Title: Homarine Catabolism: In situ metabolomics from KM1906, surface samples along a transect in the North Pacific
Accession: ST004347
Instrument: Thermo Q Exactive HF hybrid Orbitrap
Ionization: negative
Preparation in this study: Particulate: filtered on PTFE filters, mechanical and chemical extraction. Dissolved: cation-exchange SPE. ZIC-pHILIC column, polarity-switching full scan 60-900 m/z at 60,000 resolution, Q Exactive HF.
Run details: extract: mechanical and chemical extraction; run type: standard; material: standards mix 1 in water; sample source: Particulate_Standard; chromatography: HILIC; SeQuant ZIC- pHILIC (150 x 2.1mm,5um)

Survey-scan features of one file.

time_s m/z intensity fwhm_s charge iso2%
1045 72.992 4.9e4 12 - -
1045 123.887 4.2e4 8 - -
1046 155.946 7.1e4 11 - -
1046 165.040 5.4e4 8 - -
1046 124.051 5.4e4 10 - -
1047 115.003 6.6e4 8 - -
1047 71.013 5.6e4 37 - -
1049 114.019 5.5e4 7 - -
1050 100.985 2.2e5 90 - -
1050 177.078 7.4e4 6 - -
1050 135.035 4.6e4 10 - -
1050 123.932 4.5e4 19 - -
1050 99.925 3.3e4 7 - -
1052 94.992 6.6e4 19 - -
1052 128.034 4.7e4 9 - -
1053 131.035 2.4e5 8 - -
1053 118.040 2.3e5 7 - -
1053 130.040 2.2e5 7 - -
1053 121.051 2.1e5 7 - -
1053 90.009 1.8e5 6 - -
1053 160.051 1.0e5 8 - -
1053 144.056 9.9e4 5 - -
1053 114.933 5.2e4 9 - -
1054 165.019 6.3e4 27 - -
1054 143.071 5.4e4 11 - -
1055 139.432 1.1e5 5 - -
1055 196.923 6.5e4 17 - -
1056 146.024 5.8e4 9 - -
1056 215.083 4.7e4 10 - -
1057 146.920 8.6e4 15 - -
1057 138.914 6.6e4 27 - -
1058 260.861 2.3e5 15 1 -
1058 212.235 2.2e5 7 - -
1058 278.872 1.5e5 16 - -
1058 139.930 1.2e5 12 - -
1058 198.905 1.0e5 13 - -
1058 240.896 1.0e5 15 - -
1058 227.000 9.9e4 5 - -
1058 276.839 6.5e4 14 - -
1059 318.852 8.9e4 17 - -
1059 227.202 5.6e4 15 - -
1060 211.912 2.9e5 9 - -
1060 61.018 2.9e5 13 - -
1060 260.874 1.5e5 15 - -
1060 173.977 6.6e4 15 - -
1060 61.970 5.4e4 15 - -
1060 193.973 5.3e4 8 - -
1060 156.000 1.6e5 28 - -
1060 300.854 9.9e4 16 - -
1062 167.927 8.1e4 16 - -
1063 325.185 5.2e4 10 - -
1065 122.035 1.9e5 6 - -
1065 93.017 4.6e4 13 - -
1066 120.056 2.6e5 14 - -
1066 130.040 2.5e5 12 - -
1066 131.035 2.3e5 8 - -
1066 97.040 1.0e5 16 - -
1066 144.056 9.2e4 18 - -
1066 141.966 6.8e4 54 - -
1066 135.035 5.9e4 42 - -
1066 94.992 5.7e4 8 - -
1066 155.946 4.4e4 10 - -
1067 136.051 3.1e5 7 - -
1067 163.062 3.0e5 5 - -
1067 105.045 2.7e5 18 - -
1067 66.009 2.5e5 12 - -
1067 81.045 2.3e5 7 - -
1067 65.997 2.2e5 12 - -
1067 150.066 2.1e5 7 - -
1067 175.062 1.8e5 15 - -
1067 162.067 1.6e5 9 - -
1067 111.055 1.6e5 11 - -
1067 138.066 1.4e5 17 - -
1067 99.019 1.0e5 14 - -
1067 67.029 9.8e4 15 - -
1067 172.062 8.7e4 9 - -
1067 116.024 7.5e4 9 - -
1067 134.071 7.4e4 8 - -
1067 142.962 7.4e4 54 - -
1067 94.029 7.1e4 10 - -
1067 164.046 7.1e4 8 - -
1067 173.046 6.5e4 14 - -
1067 178.061 5.7e4 6 - -
1068 94.931 4.9e4 4 - -
1069 76.997 6.0e4 29 - -
1069 283.630 5.0e4 5 - -
1069 249.970 4.6e4 13 - -
1070 164.939 8.5e4 30 - -
1070 115.003 7.2e4 61 - -
1070 61.036 6.2e4 15 - -
1070 92.049 2.8e5 189 - -
1070 82.040 2.0e5 9 - -
1070 61.001 1.9e5 19 - -
1070 145.097 1.2e5 27 - -
1070 173.083 9.0e4 28 - -
1070 258.921 7.3e4 11 - -
1070 140.046 7.2e4 12 - -
1071 80.011 8.8e4 101 - -
1071 172.007 6.0e4 8 - -
1071 99.044 3.9e4 11 - -
1072 112.998 6.6e4 10 - -
1072 93.018 5.4e4 6 - -
1072 123.955 4.0e4 14 - -
1073 227.002 9.9e4 26 - -
1073 128.034 4.7e4 7 - -
1074 151.039 6.3e4 14 - -
1074 136.979 5.6e4 13 - -
1074 61.027 5.1e4 6 - -
1074 214.934 4.6e4 14 - -
1075 190.073 9.4e4 17 - -
1075 150.030 5.3e4 10 - -
1075 193.973 4.8e4 8 - -
1076 123.932 4.8e4 9 - -
1077 121.051 3.0e5 24 - -
1077 131.035 2.2e5 7 - -
1077 147.067 1.9e5 4 - -
1077 146.072 9.6e4 21 - -
1077 133.040 9.1e4 14 - -
1077 109.941 7.3e4 8 - -
1077 93.018 6.3e4 12 - -
1078 134.035 2.7e5 4 - -
1078 159.067 2.6e5 6 - -
1078 118.040 2.0e5 16 - -
1078 157.051 1.9e5 12 - -
1078 177.078 1.3e5 20 - -
1078 160.051 1.1e5 19 - -
1078 114.019 9.5e4 19 - -
1078 119.024 8.2e4 30 - -
1078 116.949 6.3e4 19 - -
1078 113.035 5.2e4 13 - -
1079 188.954 7.9e4 70 - -
1080 211.063 7.0e4 15 - -
1080 78.918 6.7e4 29 - -
1080 165.019 5.8e4 10 - -
1080 157.000 3.8e4 9 - -
1081 272.925 9.2e4 23 - -
1081 190.918 7.8e4 25 - -
1083 211.912 3.2e5 5 - -
1083 61.017 2.7e5 7 - -
1083 212.240 1.2e5 10 - -
1083 99.019 7.2e4 19 - -
1083 283.630 5.1e4 11 - -
1083 94.029 3.9e4 7 - -
1084 122.035 2.2e5 11 - -
1084 187.062 9.6e4 8 - -
1084 190.073 6.8e4 8 - -
1084 283.638 6.6e4 107 - -
1084 146.072 6.5e4 12 - -
1084 203.936 5.6e4 6 - -
1086 222.930 7.9e4 44 - -
1087 115.075 2.8e5 77 - -
1087 114.019 8.8e4 7 - -
1088 74.024 7.8e4 62 - -
1088 103.039 5.8e4 22 - -
1088 158.016 5.3e4 11 - -
1088 165.019 5.0e4 24 - -
1088 133.059 4.7e4 7 - -
1089 174.974 7.2e4 63 - -
1089 100.039 6.1e4 30 - -
1089 146.035 6.0e4 5 - -
1089 325.184 5.0e4 10 - -
1089 123.019 4.1e4 8 - -
1089 82.029 2.1e5 5 - -
1091 258.921 6.8e4 10 - -
1091 63.961 5.2e4 14 - -
1091 69.008 4.7e4 7 - -
1093 61.001 2.1e5 17 - -
1093 112.998 5.7e4 12 - -
1093 138.914 4.8e4 10 - -
1094 237.124 5.4e4 6 - -
1095 211.278 1.3e5 106 - -
1095 192.951 8.1e4 57 - -
1095 108.056 4.1e4 9 - -
1096 116.949 6.1e4 35 - -
1097 214.933 8.2e4 21 - -
1097 180.958 8.0e4 35 - -
1098 61.018 2.0e5 8 - -
1098 212.241 1.0e5 9 - -
1098 123.864 3.6e4 9 - -
1099 155.946 6.2e4 28 - -
1100 87.044 2.3e5 56 - -
1100 216.089 9.4e4 11 - -
1100 151.039 5.8e4 25 - -
1100 258.944 5.3e4 20 - -
1100 249.970 4.8e4 15 - -
1103 117.018 7.2e4 18 - -
1103 109.941 6.5e4 25 - -
1104 185.083 5.6e4 15 - -
1105 172.007 6.7e4 5 - -
1105 136.978 6.1e4 9 - -
1105 283.630 5.6e4 17 - -
1105 123.936 5.1e4 19 - -
1105 105.935 4.1e4 9 - -
1106 212.015 6.8e4 9 - -
1106 135.035 5.1e4 6 - -
1107 212.235 1.8e5 8 - -
1107 340.828 9.0e4 16 - -
1107 123.901 6.0e4 26 - -
1107 138.914 5.2e4 11 - -
1108 318.858 1.7e5 14 - -
